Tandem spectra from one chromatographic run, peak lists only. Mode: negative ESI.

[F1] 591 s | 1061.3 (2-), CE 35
{"mz": [727.3, 818.6, 879.5, 889.3, 900.2, 909.3, 950.9, 951.5, 981.0, 1069.5, 1637.6, 1978.3, 1981.9, 1987.7, 1989.2, 1990.5, 1997.9],
 "intensity": [6, 4, 32, 2, 17, 4, 28, 7, 100, 8, 7, 74, 4, 4, 2, 3, 6]}

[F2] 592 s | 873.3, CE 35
{"mz": [267.3, 309.2, 351.2, 365.2, 369.2, 370.3, 502.7, 531.3, 549.3, 553.3, 598.7, 640.4, 675.5, 693.5, 718.4, 813.2, 828.3],
 "intensity": [6, 45, 59, 3, 100, 5, 8, 3, 7, 10, 3, 8, 7, 13, 10, 21, 7]}

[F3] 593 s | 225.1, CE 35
{"mz": [88.0, 110.0, 154.1, 163.0, 181.1, 207.0],
 "intensity": [4, 4, 100, 32, 6, 7]}

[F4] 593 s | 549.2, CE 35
{"mz": [154.1, 208.1, 225.1, 267.1, 297.3, 309.1, 333.2, 351.2, 369.3, 489.3],
 "intensity": [2, 14, 5, 3, 2, 39, 5, 40, 100, 2]}

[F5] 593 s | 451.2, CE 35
{"mz": [154.0, 225.1],
 "intensity": [3, 100]}

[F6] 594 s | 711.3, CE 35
{"mz": [208.1, 225.1, 297.3, 309.2, 333.2, 351.3, 369.3, 484.7, 485.4, 531.3, 549.3, 651.3, 693.3, 697.2],
 "intensity": [6, 9, 3, 31, 4, 47, 100, 4, 10, 4, 3, 2, 6, 2]}

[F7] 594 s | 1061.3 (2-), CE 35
{"mz": [727.3, 879.5, 899.7, 900.4, 901.3, 907.4, 909.3, 951.0, 951.8, 971.7, 981.0, 982.0, 1002.2, 1069.3, 1476.0, 1476.7, 1637.5, 1980.4, 1991.8, 1994.2],
 "intensity": [3, 22, 3, 5, 2, 2, 4, 35, 5, 3, 100, 9, 2, 7, 4, 2, 4, 29, 19, 32]}

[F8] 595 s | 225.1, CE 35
{"mz": [88.0, 110.0, 154.0, 163.1, 181.0, 207.1],
 "intensity": [3, 4, 100, 33, 5, 7]}

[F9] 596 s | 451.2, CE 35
{"mz": [154.1, 225.1],
 "intensity": [3, 100]}

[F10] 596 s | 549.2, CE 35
{"mz": [208.1, 225.0, 267.2, 309.2, 333.2, 351.2, 369.2, 459.3],
 "intensity": [11, 5, 3, 34, 4, 42, 100, 2]}

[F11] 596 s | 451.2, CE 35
{"mz": [154.0, 225.1, 226.2],
 "intensity": [3, 100, 42]}

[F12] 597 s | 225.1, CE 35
{"mz": [88.0, 89.0, 110.0, 111.0, 154.0, 155.0, 162.9, 164.1, 182.1, 208.1],
 "intensity": [4, 2, 2, 4, 49, 100, 7, 43, 6, 9]}

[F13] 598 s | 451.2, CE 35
{"mz": [154.1, 225.1],
 "intensity": [4, 100]}

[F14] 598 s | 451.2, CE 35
{"mz": [154.0, 225.1, 226.1],
 "intensity": [2, 100, 24]}

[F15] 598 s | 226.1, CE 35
{"mz": [88.0, 111.1, 154.0, 155.0, 163.0, 164.1, 182.1, 208.0],
 "intensity": [4, 3, 54, 100, 6, 41, 8, 10]}

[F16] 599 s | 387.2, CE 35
{"mz": [225.1, 267.1, 297.2, 327.2, 351.3, 369.1],
 "intensity": [34, 3, 100, 5, 2, 3]}

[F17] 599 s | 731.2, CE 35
{"mz": [460.2, 504.1, 505.3],
 "intensity": [5, 56, 100]}

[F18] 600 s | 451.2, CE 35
{"mz": [154.1, 225.1, 226.1, 354.1, 433.6],
 "intensity": [3, 100, 24, 2, 2]}

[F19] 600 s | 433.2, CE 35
{"mz": [136.0, 153.0, 154.1, 163.1, 164.0, 179.1, 190.0, 206.1, 207.1, 208.1, 224.1, 225.2, 296.1, 362.4, 371.3, 415.2, 416.2],
 "intensity": [6, 3, 23, 5, 2, 4, 6, 5, 9, 25, 100, 8, 10, 4, 9, 75, 74]}

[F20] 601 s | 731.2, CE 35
{"mz": [460.2, 504.2, 505.2],
 "intensity": [5, 61, 100]}

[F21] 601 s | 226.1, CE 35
{"mz": [88.0, 88.9, 110.0, 111.0, 154.0, 155.0, 163.0, 164.1, 182.1, 208.1],
 "intensity": [4, 2, 4, 3, 56, 100, 7, 47, 5, 10]}

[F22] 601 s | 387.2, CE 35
{"mz": [225.2, 267.2, 297.1, 327.3, 369.3],
 "intensity": [39, 3, 100, 4, 3]}

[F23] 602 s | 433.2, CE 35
{"mz": [136.0, 153.2, 154.1, 163.0, 164.1, 179.1, 189.1, 190.1, 206.1, 207.1, 208.1, 224.1, 225.1, 296.2, 362.3, 371.3, 398.3, 415.2, 416.2],
 "intensity": [10, 3, 27, 3, 3, 2, 3, 5, 4, 13, 31, 100, 9, 13, 4, 9, 4, 79, 71]}

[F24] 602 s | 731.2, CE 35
{"mz": [460.2, 504.1, 505.2],
 "intensity": [4, 57, 100]}

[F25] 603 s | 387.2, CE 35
{"mz": [225.2, 267.2, 297.2, 327.1, 369.2],
 "intensity": [31, 3, 100, 5, 4]}

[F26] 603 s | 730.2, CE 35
{"mz": [460.2, 503.4, 504.1],
 "intensity": [11, 20, 100]}

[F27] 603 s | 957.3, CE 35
{"mz": [519.4, 731.2, 818.6, 827.2, 924.0, 933.7],
 "intensity": [24, 30, 20, 82, 100, 39]}

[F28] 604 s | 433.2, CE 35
{"mz": [136.0, 153.2, 154.0, 163.0, 178.9, 190.1, 206.2, 207.1, 208.1, 224.1, 225.1, 296.2, 371.2, 389.3, 398.3, 415.2, 416.2],
 "intensity": [7, 5, 21, 3, 3, 6, 3, 5, 28, 100, 9, 10, 8, 3, 2, 79, 72]}

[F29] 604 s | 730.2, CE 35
{"mz": [278.0, 459.5, 460.3, 503.4, 504.2],
 "intensity": [2, 4, 8, 10, 100]}

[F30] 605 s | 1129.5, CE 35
{"mz": [928.3, 1110.5, 1111.5, 1112.7],
 "intensity": [23, 47, 100, 92]}

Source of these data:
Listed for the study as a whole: food metagenome, blank sample
MS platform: LTQ-FT (Thermo Fisher Scientific)
Sample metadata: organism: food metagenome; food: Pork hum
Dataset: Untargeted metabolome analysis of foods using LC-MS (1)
